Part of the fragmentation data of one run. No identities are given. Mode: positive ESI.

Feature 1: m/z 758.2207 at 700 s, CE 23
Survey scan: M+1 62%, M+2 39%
mz=299.061, y=1000
mz=429.088, y=655
mz=503.107, y=611
mz=281.051, y=479
mz=184.073, y=435
mz=415.036, y=420
mz=355.069, y=420
mz=359.028, y=385
mz=239.095, y=209
mz=221.085, y=169

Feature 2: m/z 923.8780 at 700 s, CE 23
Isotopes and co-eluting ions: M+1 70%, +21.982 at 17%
mz=102.128, y=1000
mz=576.507, y=73
mz=575.502, y=64
mz=839.708, y=52

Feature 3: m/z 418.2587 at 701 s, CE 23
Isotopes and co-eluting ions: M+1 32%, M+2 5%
mz=307.769, y=1000
mz=228.971, y=988
mz=159.041, y=987
mz=83.091, y=935
mz=364.758, y=906
mz=339.715, y=850
mz=65.010, y=800
mz=149.001, y=773

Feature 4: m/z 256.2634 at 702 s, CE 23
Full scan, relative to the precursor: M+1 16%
mz=256.263, y=1000

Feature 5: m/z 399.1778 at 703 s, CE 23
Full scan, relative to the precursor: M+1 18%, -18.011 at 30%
mz=399.178, y=1000
mz=134.117, y=19
mz=116.107, y=14
mz=381.356, y=8
mz=81.070, y=6

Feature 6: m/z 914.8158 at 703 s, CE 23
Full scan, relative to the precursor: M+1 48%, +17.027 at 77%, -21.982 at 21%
mz=202.089, y=1000
mz=228.971, y=883
mz=457.206, y=685
mz=817.415, y=621
mz=140.056, y=606
mz=832.660, y=559
mz=802.166, y=555
mz=184.074, y=533
mz=316.269, y=525

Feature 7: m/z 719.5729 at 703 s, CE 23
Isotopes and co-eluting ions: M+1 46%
mz=719.572, y=1000
mz=351.229, y=142

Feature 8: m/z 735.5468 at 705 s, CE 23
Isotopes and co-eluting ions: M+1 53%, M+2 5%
mz=735.556, y=1000
mz=184.074, y=253
mz=228.962, y=208
mz=535.274, y=155
mz=79.958, y=134
mz=467.677, y=129
mz=527.780, y=126
mz=231.944, y=126
mz=551.786, y=123
mz=667.152, y=122

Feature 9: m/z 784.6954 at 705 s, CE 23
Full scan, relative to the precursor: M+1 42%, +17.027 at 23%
mz=184.074, y=1000
mz=228.963, y=894
mz=88.112, y=730
mz=207.998, y=715
mz=784.688, y=548
mz=546.273, y=462
mz=724.300, y=458
mz=183.813, y=450
mz=424.057, y=434
mz=338.837, y=413

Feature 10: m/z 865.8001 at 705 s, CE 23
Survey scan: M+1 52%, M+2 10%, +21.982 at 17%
mz=580.534, y=1000
mz=594.549, y=306
mz=566.518, y=232
mz=597.485, y=127
mz=568.533, y=46

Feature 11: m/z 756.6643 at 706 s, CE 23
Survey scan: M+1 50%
mz=228.971, y=1000
mz=228.959, y=760
mz=277.763, y=619
mz=289.954, y=595
mz=236.120, y=578
mz=101.925, y=539
mz=109.010, y=535
mz=464.211, y=534
mz=184.073, y=510
mz=274.860, y=501

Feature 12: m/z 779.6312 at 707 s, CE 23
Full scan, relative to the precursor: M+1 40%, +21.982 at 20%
mz=184.073, y=1000
mz=779.630, y=263
mz=228.967, y=51

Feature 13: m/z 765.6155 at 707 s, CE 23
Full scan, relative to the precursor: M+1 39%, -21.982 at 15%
mz=184.074, y=1000
mz=102.128, y=305
mz=765.622, y=282
mz=664.459, y=85
mz=388.294, y=50
mz=228.967, y=44

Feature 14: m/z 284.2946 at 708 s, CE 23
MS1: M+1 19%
mz=284.294, y=1000

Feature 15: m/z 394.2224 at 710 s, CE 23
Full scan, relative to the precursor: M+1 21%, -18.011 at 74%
mz=179.944, y=1000
mz=91.088, y=956
mz=310.152, y=943
mz=152.034, y=884
mz=343.939, y=881
mz=86.938, y=876
mz=364.261, y=867
mz=256.961, y=823
mz=330.141, y=805
mz=95.116, y=796

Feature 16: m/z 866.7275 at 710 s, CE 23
mz=866.727, y=1000
mz=581.537, y=109
mz=580.534, y=76
mz=583.553, y=52
mz=582.549, y=38
mz=579.523, y=33
mz=578.518, y=29
mz=598.488, y=25
mz=595.554, y=21
mz=594.550, y=19

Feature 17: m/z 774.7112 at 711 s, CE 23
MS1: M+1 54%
mz=184.073, y=1000
mz=228.970, y=69
mz=102.128, y=63
mz=297.994, y=43

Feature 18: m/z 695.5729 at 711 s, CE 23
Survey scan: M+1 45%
mz=695.573, y=1000
mz=327.229, y=137

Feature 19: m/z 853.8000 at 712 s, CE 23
mz=568.534, y=1000
mz=566.518, y=541
mz=582.550, y=519
mz=580.534, y=338
mz=554.519, y=189
mz=585.485, y=101
mz=597.485, y=78
mz=571.469, y=68
mz=594.550, y=67
mz=599.499, y=53

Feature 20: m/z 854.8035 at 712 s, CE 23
mz=569.537, y=1000
mz=583.553, y=535
mz=567.522, y=524
mz=568.534, y=497
mz=581.537, y=403
mz=566.518, y=259
mz=582.550, y=249
mz=555.522, y=195
mz=580.533, y=181
mz=586.488, y=135

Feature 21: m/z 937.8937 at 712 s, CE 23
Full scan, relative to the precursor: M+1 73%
mz=102.128, y=1000
mz=853.723, y=62

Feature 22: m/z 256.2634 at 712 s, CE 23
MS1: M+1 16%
mz=256.263, y=1000

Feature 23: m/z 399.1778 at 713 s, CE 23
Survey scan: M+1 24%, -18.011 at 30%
mz=399.178, y=1000
mz=134.118, y=14
mz=116.107, y=11
mz=380.352, y=10
mz=381.355, y=9
mz=228.968, y=7
mz=202.066, y=6

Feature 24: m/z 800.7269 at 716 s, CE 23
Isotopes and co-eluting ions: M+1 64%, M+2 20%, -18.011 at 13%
mz=184.074, y=1000
mz=102.128, y=837
mz=228.966, y=233
mz=410.330, y=151
mz=102.890, y=150
mz=114.011, y=138

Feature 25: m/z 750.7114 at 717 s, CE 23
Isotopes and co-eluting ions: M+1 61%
mz=88.112, y=1000
mz=184.073, y=979
mz=228.966, y=272
mz=608.009, y=217
mz=663.454, y=205
mz=96.011, y=203
mz=702.915, y=190
mz=442.504, y=169
mz=390.281, y=168

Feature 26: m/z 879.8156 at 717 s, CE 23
mz=594.550, y=1000
mz=580.534, y=636
mz=597.484, y=148
mz=611.500, y=100
mz=608.566, y=89
mz=592.533, y=65
mz=582.549, y=52
mz=623.500, y=48
mz=595.554, y=46
mz=599.499, y=45

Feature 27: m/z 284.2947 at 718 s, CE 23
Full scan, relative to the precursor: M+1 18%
mz=284.294, y=1000

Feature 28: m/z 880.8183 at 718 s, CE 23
mz=595.553, y=1000
mz=581.537, y=554
mz=594.549, y=489
mz=580.534, y=270
mz=598.489, y=196
mz=612.504, y=131
mz=593.538, y=130
mz=609.569, y=120
mz=583.553, y=110
mz=582.549, y=71

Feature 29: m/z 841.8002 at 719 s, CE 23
mz=554.518, y=1000
mz=568.534, y=925
mz=556.534, y=574
mz=582.549, y=455
mz=570.549, y=309
mz=542.518, y=287
mz=596.565, y=280
mz=585.485, y=158
mz=571.468, y=110
mz=563.501, y=60

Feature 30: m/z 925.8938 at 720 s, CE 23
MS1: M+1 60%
mz=102.128, y=1000
mz=578.522, y=247
mz=652.537, y=160
mz=626.521, y=147
mz=577.518, y=117
mz=640.538, y=84
mz=625.519, y=73
mz=651.536, y=66
mz=841.726, y=56
mz=604.539, y=51

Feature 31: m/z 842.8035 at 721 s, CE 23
mz=555.522, y=1000
mz=569.537, y=889
mz=554.518, y=495
mz=557.537, y=486
mz=568.533, y=428
mz=571.552, y=409
mz=583.552, y=327
mz=556.534, y=289
mz=586.489, y=256
mz=543.521, y=249

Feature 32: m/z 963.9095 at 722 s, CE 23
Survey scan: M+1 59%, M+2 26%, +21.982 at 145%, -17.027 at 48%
mz=102.128, y=1000
mz=879.738, y=142
mz=905.753, y=60

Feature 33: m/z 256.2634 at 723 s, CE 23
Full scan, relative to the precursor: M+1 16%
mz=256.263, y=1000

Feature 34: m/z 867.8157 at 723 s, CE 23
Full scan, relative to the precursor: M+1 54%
mz=582.550, y=1000
mz=580.534, y=652
mz=568.534, y=300
mz=594.550, y=146
mz=596.566, y=128

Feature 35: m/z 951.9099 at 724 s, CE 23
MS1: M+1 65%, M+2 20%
mz=102.128, y=1000

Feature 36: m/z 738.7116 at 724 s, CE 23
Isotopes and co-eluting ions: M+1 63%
mz=102.128, y=1000
mz=361.275, y=583
mz=184.073, y=542
mz=170.932, y=345
mz=442.253, y=340
mz=94.885, y=339
mz=510.670, y=337
mz=517.939, y=327
mz=543.670, y=323

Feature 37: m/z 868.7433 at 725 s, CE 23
mz=868.743, y=1000
mz=583.553, y=270
mz=581.537, y=181
mz=582.550, y=146
mz=580.534, y=93
mz=569.537, y=74
mz=568.534, y=42
mz=595.553, y=41
mz=597.569, y=35
mz=594.549, y=22

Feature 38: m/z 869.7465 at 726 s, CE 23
mz=869.746, y=1000
mz=583.553, y=152
mz=584.556, y=139
mz=582.543, y=116
mz=581.538, y=86
mz=569.536, y=39
mz=570.540, y=39
mz=596.558, y=27
mz=580.534, y=25
mz=597.568, y=23

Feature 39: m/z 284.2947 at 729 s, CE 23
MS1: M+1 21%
mz=284.295, y=1000

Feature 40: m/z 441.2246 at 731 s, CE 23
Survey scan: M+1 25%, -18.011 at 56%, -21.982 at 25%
mz=441.224, y=1000
mz=441.298, y=62

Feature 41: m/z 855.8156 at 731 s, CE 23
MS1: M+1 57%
mz=568.534, y=1000
mz=582.550, y=652
mz=570.550, y=447
mz=556.534, y=143
mz=584.566, y=121
mz=599.500, y=106
mz=596.566, y=75
mz=585.485, y=56

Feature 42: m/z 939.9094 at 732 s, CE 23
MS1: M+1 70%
mz=102.128, y=1000
mz=855.739, y=76

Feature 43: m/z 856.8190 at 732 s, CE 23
mz=569.537, y=1000
mz=583.553, y=655
mz=568.534, y=456
mz=571.553, y=419
mz=582.549, y=265
mz=570.549, y=212
mz=585.569, y=142
mz=557.537, y=120
mz=600.503, y=117
mz=586.488, y=92

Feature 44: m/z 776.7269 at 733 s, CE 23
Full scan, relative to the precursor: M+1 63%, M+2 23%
mz=591.535, y=1000
mz=184.074, y=756
mz=228.972, y=323
mz=476.870, y=262
mz=228.960, y=252
mz=366.381, y=249
mz=137.908, y=231
mz=141.122, y=206

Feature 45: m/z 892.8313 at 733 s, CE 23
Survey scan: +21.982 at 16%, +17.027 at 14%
mz=594.549, y=1000
mz=608.566, y=998
mz=606.549, y=881
mz=605.542, y=593
mz=593.539, y=579
mz=607.557, y=516
mz=582.550, y=365
mz=592.532, y=353
mz=596.566, y=344
mz=581.544, y=304

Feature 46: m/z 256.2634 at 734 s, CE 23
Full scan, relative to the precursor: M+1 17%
mz=256.263, y=1000

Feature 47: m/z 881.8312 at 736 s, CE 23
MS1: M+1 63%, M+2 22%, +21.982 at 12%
mz=582.550, y=1000
mz=594.550, y=971
mz=596.566, y=835
mz=599.500, y=97
mz=608.566, y=96
mz=580.535, y=42

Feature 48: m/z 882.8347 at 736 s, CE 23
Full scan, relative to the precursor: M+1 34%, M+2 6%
mz=583.554, y=1000
mz=595.554, y=991
mz=597.569, y=924
mz=582.550, y=519
mz=594.550, y=481
mz=596.566, y=417
mz=600.505, y=121
mz=609.569, y=105
mz=608.566, y=56
mz=581.537, y=51

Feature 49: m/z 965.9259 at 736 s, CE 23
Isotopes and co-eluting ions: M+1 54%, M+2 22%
mz=102.128, y=1000
mz=881.755, y=58

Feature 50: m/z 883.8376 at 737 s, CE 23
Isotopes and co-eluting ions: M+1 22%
mz=596.557, y=1000
mz=584.556, y=755
mz=583.553, y=750
mz=595.553, y=723
mz=598.571, y=716
mz=597.568, y=653
mz=582.549, y=285
mz=594.549, y=217
mz=202.078, y=95
mz=601.506, y=91

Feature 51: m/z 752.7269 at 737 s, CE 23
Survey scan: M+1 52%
mz=102.128, y=1000
mz=184.073, y=396
mz=209.118, y=195
mz=361.275, y=140
mz=135.892, y=102
mz=223.973, y=94
mz=224.218, y=82
mz=252.824, y=79

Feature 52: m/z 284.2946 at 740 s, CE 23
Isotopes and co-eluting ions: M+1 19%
mz=284.295, y=1000

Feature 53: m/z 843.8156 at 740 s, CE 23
mz=570.550, y=1000
mz=556.534, y=932
mz=587.500, y=218
mz=573.484, y=165
mz=584.565, y=133
mz=551.503, y=72
mz=565.519, y=58
mz=571.555, y=48
mz=557.538, y=41

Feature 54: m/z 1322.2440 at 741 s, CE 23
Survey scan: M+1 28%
mz=370.354, y=1000
mz=369.351, y=870
mz=371.359, y=379
mz=661.376, y=150
mz=1046.307, y=149
mz=999.415, y=141
mz=511.317, y=137
mz=208.119, y=133
mz=676.791, y=131
mz=518.229, y=124

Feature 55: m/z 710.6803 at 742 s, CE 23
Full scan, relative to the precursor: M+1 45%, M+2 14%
mz=202.089, y=1000
mz=298.921, y=651
mz=438.320, y=589
mz=313.905, y=583

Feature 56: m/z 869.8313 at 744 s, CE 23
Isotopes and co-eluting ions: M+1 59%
mz=582.549, y=1000
mz=584.565, y=295
mz=596.565, y=210
mz=570.550, y=173

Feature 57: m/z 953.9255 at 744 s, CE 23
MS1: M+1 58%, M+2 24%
mz=102.128, y=1000

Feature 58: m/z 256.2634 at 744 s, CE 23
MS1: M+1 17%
mz=256.263, y=1000

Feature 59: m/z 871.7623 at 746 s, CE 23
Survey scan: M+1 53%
mz=871.762, y=1000
mz=583.553, y=162
mz=584.557, y=155
mz=585.569, y=51
mz=582.550, y=49
mz=586.572, y=47
mz=571.553, y=31
mz=598.572, y=30
mz=597.569, y=30
mz=572.556, y=25

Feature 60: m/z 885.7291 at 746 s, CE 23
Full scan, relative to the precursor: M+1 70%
mz=885.719, y=1000
mz=603.535, y=172
mz=601.520, y=42
mz=793.132, y=33
mz=867.776, y=31
mz=339.289, y=31
mz=779.979, y=26

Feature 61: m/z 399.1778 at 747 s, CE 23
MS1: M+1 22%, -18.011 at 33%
mz=399.177, y=1000
mz=134.117, y=14
mz=116.107, y=12
mz=380.352, y=10
mz=228.969, y=6
mz=57.070, y=5
mz=381.355, y=5

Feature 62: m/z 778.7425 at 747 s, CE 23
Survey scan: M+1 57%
mz=184.073, y=1000
mz=202.089, y=161
mz=102.128, y=134
mz=424.369, y=99
mz=496.105, y=99
mz=260.001, y=94
mz=109.912, y=93
mz=113.150, y=84
mz=174.166, y=77

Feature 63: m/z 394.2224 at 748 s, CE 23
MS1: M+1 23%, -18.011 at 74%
mz=389.796, y=1000
mz=345.764, y=941
mz=279.770, y=914
mz=212.138, y=894
mz=54.001, y=831

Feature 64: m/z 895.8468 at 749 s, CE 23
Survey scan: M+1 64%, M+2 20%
mz=596.566, y=1000
mz=608.565, y=663
mz=610.581, y=173
mz=582.550, y=156
mz=594.550, y=74
mz=613.517, y=42

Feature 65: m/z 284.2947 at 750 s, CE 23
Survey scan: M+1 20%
mz=284.295, y=1000

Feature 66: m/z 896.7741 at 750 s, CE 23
mz=896.774, y=1000
mz=597.569, y=283
mz=609.568, y=192
mz=596.565, y=185
mz=608.565, y=113
mz=599.503, y=78
mz=611.584, y=47
mz=583.554, y=35
mz=610.580, y=31
mz=595.553, y=29

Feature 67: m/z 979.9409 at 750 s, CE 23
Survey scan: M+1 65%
mz=102.128, y=1000
mz=895.769, y=42

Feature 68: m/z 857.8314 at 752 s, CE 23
mz=570.549, y=1000
mz=584.565, y=450
mz=587.500, y=152
mz=601.515, y=72
mz=565.518, y=41

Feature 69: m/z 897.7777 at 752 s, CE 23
mz=897.777, y=1000
mz=597.568, y=128
mz=598.571, y=103
mz=610.571, y=96
mz=600.505, y=92
mz=609.568, y=80
mz=596.562, y=59
mz=599.502, y=52
mz=611.584, y=32
mz=608.565, y=27

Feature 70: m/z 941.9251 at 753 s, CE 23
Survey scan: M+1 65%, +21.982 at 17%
mz=102.128, y=1000
mz=857.754, y=139
mz=202.078, y=72
mz=654.552, y=60

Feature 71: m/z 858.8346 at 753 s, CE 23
mz=571.554, y=1000
mz=570.551, y=533
mz=585.569, y=486
mz=588.505, y=315
mz=584.566, y=223
mz=587.502, y=158
mz=602.521, y=139
mz=566.524, y=124
mz=601.515, y=75
mz=580.540, y=70

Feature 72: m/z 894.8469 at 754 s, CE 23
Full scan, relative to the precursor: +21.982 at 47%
mz=596.566, y=1000
mz=608.565, y=915
mz=597.486, y=903
mz=599.504, y=766
mz=595.556, y=758
mz=607.557, y=663
mz=594.547, y=519
mz=610.580, y=471
mz=637.519, y=362
mz=606.545, y=289

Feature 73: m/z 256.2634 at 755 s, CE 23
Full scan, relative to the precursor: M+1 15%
mz=256.263, y=1000

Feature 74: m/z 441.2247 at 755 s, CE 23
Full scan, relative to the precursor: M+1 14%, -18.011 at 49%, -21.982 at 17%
mz=441.224, y=1000
mz=58.060, y=5
mz=90.063, y=5

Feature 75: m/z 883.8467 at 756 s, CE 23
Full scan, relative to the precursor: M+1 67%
mz=596.565, y=1000
mz=584.565, y=357
mz=582.550, y=97
mz=598.580, y=56
mz=613.516, y=42
mz=610.581, y=42

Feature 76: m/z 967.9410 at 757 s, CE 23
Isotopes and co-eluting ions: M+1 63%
mz=102.128, y=1000
mz=883.772, y=44

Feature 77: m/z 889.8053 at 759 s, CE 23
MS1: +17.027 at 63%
mz=889.806, y=1000
mz=619.550, y=25
mz=591.535, y=12
mz=618.549, y=12
mz=603.536, y=10
mz=589.520, y=7
mz=607.553, y=7
mz=597.570, y=6
mz=202.090, y=6
mz=605.545, y=6

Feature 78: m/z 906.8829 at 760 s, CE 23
mz=607.557, y=1000
mz=606.553, y=815
mz=605.544, y=655
mz=102.128, y=616
mz=604.538, y=373
mz=619.558, y=268
mz=592.538, y=195
mz=593.541, y=192
mz=578.521, y=173
mz=618.553, y=167

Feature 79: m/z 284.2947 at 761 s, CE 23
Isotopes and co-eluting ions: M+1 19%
mz=284.294, y=1000

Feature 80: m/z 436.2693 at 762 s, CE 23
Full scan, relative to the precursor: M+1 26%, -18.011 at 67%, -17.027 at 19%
mz=228.961, y=1000
mz=228.973, y=673
mz=212.839, y=522
mz=252.000, y=512
mz=120.121, y=487
mz=56.059, y=441

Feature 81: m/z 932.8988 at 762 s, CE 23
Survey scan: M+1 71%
mz=102.128, y=1000

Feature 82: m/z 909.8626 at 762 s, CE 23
mz=610.581, y=1000
mz=622.580, y=762
mz=596.565, y=605
mz=608.565, y=306
mz=624.596, y=228
mz=627.530, y=206
mz=582.550, y=150
mz=625.517, y=138
mz=594.551, y=83
mz=605.548, y=56

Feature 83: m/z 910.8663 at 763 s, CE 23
mz=611.584, y=1000
mz=623.584, y=853
mz=597.569, y=652
mz=610.581, y=442
mz=622.581, y=362
mz=596.566, y=300
mz=609.569, y=286
mz=628.535, y=232
mz=625.600, y=221
mz=608.567, y=166

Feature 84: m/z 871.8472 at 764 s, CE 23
mz=584.565, y=1000
mz=601.516, y=142
mz=570.549, y=113
mz=598.581, y=94
mz=579.534, y=46

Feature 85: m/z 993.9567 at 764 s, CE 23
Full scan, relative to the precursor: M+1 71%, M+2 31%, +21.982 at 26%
mz=909.784, y=1000
mz=889.706, y=167
mz=799.776, y=159
mz=333.250, y=150
mz=434.462, y=148
mz=366.666, y=142
mz=381.881, y=135
mz=337.698, y=121

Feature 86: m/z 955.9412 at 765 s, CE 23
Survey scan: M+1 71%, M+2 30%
mz=102.128, y=1000
mz=871.771, y=96
mz=654.551, y=54

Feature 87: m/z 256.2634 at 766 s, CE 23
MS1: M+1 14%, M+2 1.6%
mz=256.263, y=1000

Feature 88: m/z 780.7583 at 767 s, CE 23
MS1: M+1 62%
mz=184.073, y=1000
mz=102.128, y=171
mz=185.078, y=121
mz=228.964, y=100
mz=734.974, y=96
mz=414.007, y=95
mz=122.046, y=89
mz=179.904, y=86
mz=625.207, y=86
mz=240.924, y=82

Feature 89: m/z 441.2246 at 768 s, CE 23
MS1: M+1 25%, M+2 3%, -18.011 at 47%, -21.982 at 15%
mz=441.224, y=1000
mz=421.917, y=5
mz=180.204, y=5
mz=175.946, y=5

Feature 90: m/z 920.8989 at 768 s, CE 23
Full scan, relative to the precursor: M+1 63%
mz=102.128, y=1000

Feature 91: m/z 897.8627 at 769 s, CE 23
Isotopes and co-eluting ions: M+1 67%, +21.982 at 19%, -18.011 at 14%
mz=610.581, y=1000
mz=596.565, y=667
mz=598.581, y=513
mz=600.506, y=133
mz=584.565, y=130
mz=582.550, y=116
mz=599.502, y=112
mz=612.596, y=101
mz=627.531, y=97
mz=601.518, y=85

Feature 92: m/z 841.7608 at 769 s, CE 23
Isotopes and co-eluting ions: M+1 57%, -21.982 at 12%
mz=841.759, y=1000

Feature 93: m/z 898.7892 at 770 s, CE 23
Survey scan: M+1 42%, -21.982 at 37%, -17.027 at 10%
mz=898.790, y=1000
mz=611.584, y=125
mz=601.517, y=99
mz=597.569, y=82
mz=610.581, y=74
mz=599.503, y=70
mz=599.584, y=57
mz=596.566, y=54
mz=598.580, y=39
mz=585.569, y=18

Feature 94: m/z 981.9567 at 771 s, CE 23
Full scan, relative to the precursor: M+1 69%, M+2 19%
mz=897.787, y=1000
mz=103.131, y=552
mz=680.575, y=381
mz=355.070, y=277
mz=284.084, y=273
mz=634.586, y=268
mz=356.074, y=248
mz=271.959, y=235
mz=665.902, y=232
mz=228.965, y=232

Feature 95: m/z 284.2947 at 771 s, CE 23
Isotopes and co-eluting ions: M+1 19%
mz=284.295, y=1000

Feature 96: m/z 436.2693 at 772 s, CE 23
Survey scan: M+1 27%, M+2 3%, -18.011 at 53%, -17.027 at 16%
mz=167.131, y=1000
mz=138.741, y=980
mz=72.765, y=914
mz=134.433, y=904
mz=137.476, y=895
mz=118.203, y=854
mz=179.291, y=854
mz=53.312, y=852
mz=85.337, y=836
mz=165.469, y=800

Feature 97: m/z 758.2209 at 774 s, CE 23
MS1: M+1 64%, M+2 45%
mz=299.062, y=1000
mz=429.088, y=777
mz=503.108, y=658
mz=415.037, y=598
mz=355.070, y=572
mz=281.051, y=499
mz=359.029, y=426
mz=221.085, y=240
mz=184.074, y=217
mz=239.095, y=183

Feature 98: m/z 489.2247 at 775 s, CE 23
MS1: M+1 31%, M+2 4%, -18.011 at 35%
mz=489.225, y=1000
mz=433.251, y=23
mz=377.190, y=14
mz=205.793, y=9
mz=90.046, y=8
mz=75.016, y=7

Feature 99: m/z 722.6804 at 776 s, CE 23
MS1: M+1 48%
mz=663.453, y=1000
mz=228.967, y=665
mz=607.391, y=656
mz=687.733, y=486
mz=551.329, y=452
mz=301.338, y=422
mz=217.953, y=417
mz=284.003, y=407
mz=381.709, y=406
mz=445.758, y=378

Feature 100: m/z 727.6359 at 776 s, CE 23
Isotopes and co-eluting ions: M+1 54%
mz=727.635, y=1000
mz=359.292, y=126
mz=102.128, y=20
mz=228.964, y=17
mz=643.588, y=17
mz=538.489, y=13
mz=232.055, y=11
mz=369.353, y=10
mz=198.057, y=10
mz=196.048, y=10

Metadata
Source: Homo sapiens
MS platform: Thermo Orbitrap Exploris 240
Material: cultured fibroblast cells
Strain: HFF-hTERT fibroblasts
Time: 72 hours post infection
Treatment: HCMV infection (TB40/E-GFP)
This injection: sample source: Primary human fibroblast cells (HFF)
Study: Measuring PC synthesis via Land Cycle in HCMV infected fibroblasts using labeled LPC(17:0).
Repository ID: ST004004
